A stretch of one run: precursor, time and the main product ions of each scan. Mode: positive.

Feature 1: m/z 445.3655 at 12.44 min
tall (50-100%): 137.056, 399.234, 417.376, 443.306, 443.348 | medium (15-50%): 104.988, 139.148, 193.084, 196.089, 307.295

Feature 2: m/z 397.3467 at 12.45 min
tall (50-100%): 397.349 | medium (15-50%): 97.065 | short (0-15%): 83.088, 103.023, 187.147, 219.992, 231.222, 268.108, 281.220, 395.355

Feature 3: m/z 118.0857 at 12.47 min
tall (50-100%): 118.087 | short (0-15%): 100.115

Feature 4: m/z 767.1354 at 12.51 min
tall (50-100%): 767.136 | short (0-15%): 285.008, 301.062, 418.998, 419.996, 420.991, 491.052, 764.179, 764.526, 765.522

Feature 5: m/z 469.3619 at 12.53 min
tall (50-100%): 466.535, 469.366 | medium (15-50%): 216.137, 467.546 | short (0-15%): 174.091, 177.051, 201.114, 244.259, 455.842, 467.497

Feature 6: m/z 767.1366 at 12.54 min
tall (50-100%): 767.141 | medium (15-50%): 765.505 | short (0-15%): 117.088, 167.055, 184.074, 402.989, 418.990, 506.494, 764.187, 765.560

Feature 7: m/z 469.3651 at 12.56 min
tall (50-100%): 466.534, 469.363 | medium (15-50%): 201.115, 467.543 | short (0-15%): 202.118, 216.132, 244.257, 263.851, 270.323, 467.508

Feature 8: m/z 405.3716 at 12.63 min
tall (50-100%): 405.372 | medium (15-50%): 403.352 | short (0-15%): 85.102, 123.118, 136.055, 137.061, 177.094, 178.096, 362.219, 402.350

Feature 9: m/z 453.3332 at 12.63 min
tall (50-100%): 453.332 | medium (15-50%): 187.036 | short (0-15%): 97.099, 127.018, 183.040, 205.045, 223.089, 227.197, 269.081, 451.368

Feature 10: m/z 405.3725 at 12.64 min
tall (50-100%): 405.372 | medium (15-50%): 403.352 | short (0-15%): 85.056, 85.101, 95.084, 137.057, 138.068, 147.118, 177.089, 371.729

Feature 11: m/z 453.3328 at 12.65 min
tall (50-100%): 453.335 | medium (15-50%): 187.037 | short (0-15%): 188.044, 205.042, 208.980, 240.994, 331.209, 445.739, 451.252, 451.311

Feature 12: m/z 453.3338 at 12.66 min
tall (50-100%): 187.037, 453.333 | short (0-15%): 165.079, 188.035, 205.046, 303.865, 343.963, 439.274, 451.236, 451.367

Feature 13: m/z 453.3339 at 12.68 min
tall (50-100%): 187.037, 453.334 | short (0-15%): 187.000, 188.039, 205.048

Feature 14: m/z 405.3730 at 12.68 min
tall (50-100%): 405.373 | medium (15-50%): 403.354 | short (0-15%): 83.085, 85.102, 111.041, 138.068, 177.090, 309.665, 381.980, 402.354

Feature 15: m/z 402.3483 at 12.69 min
tall (50-100%): 177.090, 402.345 | medium (15-50%): 137.059 | short (0-15%): 126.139, 136.054, 138.067, 178.099, 269.117, 318.086, 335.169

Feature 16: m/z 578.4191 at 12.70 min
tall (50-100%): 578.420 | medium (15-50%): 535.401, 536.400, 551.423 | short (0-15%): 268.096, 296.134, 533.397, 534.388, 550.420, 552.439

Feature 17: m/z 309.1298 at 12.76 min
tall (50-100%): 309.129 | short (0-15%): 142.888, 143.126, 215.012, 215.093, 237.066, 251.028, 270.282, 289.139, 292.189

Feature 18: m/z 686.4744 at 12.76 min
tall (50-100%): 686.476 | medium (15-50%): 164.007, 523.472, 683.497, 684.468, 684.551 | short (0-15%): 235.159, 241.104, 524.478, 643.430

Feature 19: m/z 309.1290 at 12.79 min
tall (50-100%): 309.129 | short (0-15%): 125.020, 135.119, 216.011, 221.104, 238.224, 241.164, 265.984, 271.096, 307.182

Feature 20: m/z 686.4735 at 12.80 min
tall (50-100%): 686.477 | medium (15-50%): 164.008, 241.105, 523.472, 545.460, 683.474, 683.529, 684.532 | short (0-15%): 120.967, 359.032

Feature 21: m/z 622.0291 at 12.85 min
tall (50-100%): 622.030 | medium (15-50%): 601.443, 619.368, 619.414, 620.375 | short (0-15%): 201.116, 202.119, 455.985, 600.447, 620.464

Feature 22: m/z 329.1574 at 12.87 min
tall (50-100%): 329.154 | short (0-15%): 117.956, 126.965, 214.872, 230.892, 232.885, 252.909, 263.892, 281.900, 296.179

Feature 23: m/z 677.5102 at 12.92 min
tall (50-100%): 677.508 | short (0-15%): 355.264, 356.263, 373.270, 374.275, 435.283, 590.466, 632.472, 675.517, 675.552

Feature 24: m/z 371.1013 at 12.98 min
tall (50-100%): 285.006, 299.059, 355.066, 356.071 | medium (15-50%): 91.059, 168.061, 241.001, 303.014, 369.364, 371.103

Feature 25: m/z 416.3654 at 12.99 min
tall (50-100%): 151.075, 416.365 | medium (15-50%): 150.066, 191.105 | short (0-15%): 122.073, 152.082, 164.082, 177.091, 192.115, 205.121

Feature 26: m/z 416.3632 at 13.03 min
tall (50-100%): 151.075, 416.363 | medium (15-50%): 150.067, 191.107 | short (0-15%): 122.075, 123.080, 138.063, 152.082, 177.087, 192.107

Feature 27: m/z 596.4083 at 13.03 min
tall (50-100%): 204.100, 596.408 | medium (15-50%): 310.308, 512.319, 593.597 | short (0-15%): 309.327, 322.140, 323.154, 348.161, 513.328

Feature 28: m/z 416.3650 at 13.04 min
tall (50-100%): 151.075, 416.363 | medium (15-50%): 191.104 | short (0-15%): 122.073, 150.067, 152.081, 164.082, 177.090, 205.122

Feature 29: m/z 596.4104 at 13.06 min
tall (50-100%): 204.102, 310.311, 596.409 | medium (15-50%): 205.105, 323.150, 348.155, 362.172, 512.319, 513.321 | short (0-15%): 322.138

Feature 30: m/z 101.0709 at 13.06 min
tall (50-100%): 101.070 | short (0-15%): 100.075

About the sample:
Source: Mus musculus
Mass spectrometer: Bruker impact HD (Q-TOF)
Time: embryonic day 17.5
Material: feces
Study: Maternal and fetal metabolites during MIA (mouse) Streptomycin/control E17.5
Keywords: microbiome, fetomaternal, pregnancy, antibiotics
